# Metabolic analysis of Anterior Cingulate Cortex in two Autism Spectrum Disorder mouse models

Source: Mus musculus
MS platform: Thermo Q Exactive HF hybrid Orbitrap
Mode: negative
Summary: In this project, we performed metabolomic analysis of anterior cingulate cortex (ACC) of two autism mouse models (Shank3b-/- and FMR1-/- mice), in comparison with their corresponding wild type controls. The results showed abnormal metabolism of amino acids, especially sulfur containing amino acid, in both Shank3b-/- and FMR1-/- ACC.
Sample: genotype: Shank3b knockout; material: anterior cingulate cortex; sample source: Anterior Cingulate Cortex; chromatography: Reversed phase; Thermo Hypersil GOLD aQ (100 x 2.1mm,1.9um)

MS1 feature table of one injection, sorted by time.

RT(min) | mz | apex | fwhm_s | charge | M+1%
9.65 | 235.906 | 1.3e5 | 4 | - | -
9.65 | 1116.541 | 1.3e5 | 5 | - | -
9.65 | 851.680 | 2.3e5 | 2 | - | -
9.65 | 115.916 | 1.4e5 | 11 | - | -
9.65 | 763.434 | 1.2e5 | 3 | - | -
9.66 | 763.260 | 2.0e5 | 2 | - | -
9.66 | 819.765 | 1.2e5 | 3 | - | -
9.66 | 888.664 | 1.1e5 | 5 | - | -
9.66 | 160.900 | 1.1e5 | 9 | - | -
9.66 | 115.898 | 3.0e5 | 7 | - | -
9.66 | 1116.291 | 1.1e5 | 5 | - | -
9.66 | 1488.391 | 1.1e5 | 5 | - | -
9.67 | 888.906 | 1.8e5 | 2 | - | -
9.67 | 763.332 | 1.4e5 | 5 | - | -
9.67 | 116.953 | 1.1e5 | 3 | - | -
9.68 | 925.773 | 1.6e5 | 2 | - | -
9.68 | 115.916 | 1.5e5 | 8 | - | -
9.68 | 854.601 | 1.2e5 | 4 | - | -
9.70 | 432.182 | 6.9e5 | 4 | - | -
9.70 | 115.899 | 2.9e5 | 8 | - | -
9.70 | 235.911 | 1.4e5 | 2 | - | -
9.70 | 922.568 | 1.3e5 | 4 | - | -
9.71 | 160.939 | 2.1e5 | 21 | - | -
9.71 | 236.040 | 1.5e5 | 19 | - | -
9.71 | 433.186 | 1.5e5 | 4 | - | -
9.72 | 171.103 | 5.1e5 | 627 | 1 | 10
9.74 | 700.687 | 1.4e5 | 3 | 3 | 83
9.75 | 1226.561 | 1.3e5 | 4 | - | -
9.76 | 1051.534 | 1.6e5 | 4 | 2 | 119
9.76 | 235.906 | 1.2e5 | 5 | - | -
9.76 | 236.036 | 1.2e5 | 3 | - | -
9.76 | 187.135 | 1.9e5 | 4 | - | -
9.77 | 612.776 | 1.3e5 | 4 | - | -
9.77 | 116.953 | 1.3e5 | 2 | - | -
9.77 | 236.043 | 1.3e5 | 3 | - | -
9.78 | 229.145 | 2.0e5 | 5 | - | -
9.79 | 115.898 | 2.7e5 | 4 | - | -
9.79 | 235.909 | 1.5e5 | 3 | - | -
9.80 | 115.944 | 2.4e5 | 3 | - | -
9.81 | 287.144 | 1.4e5 | 4 | - | -
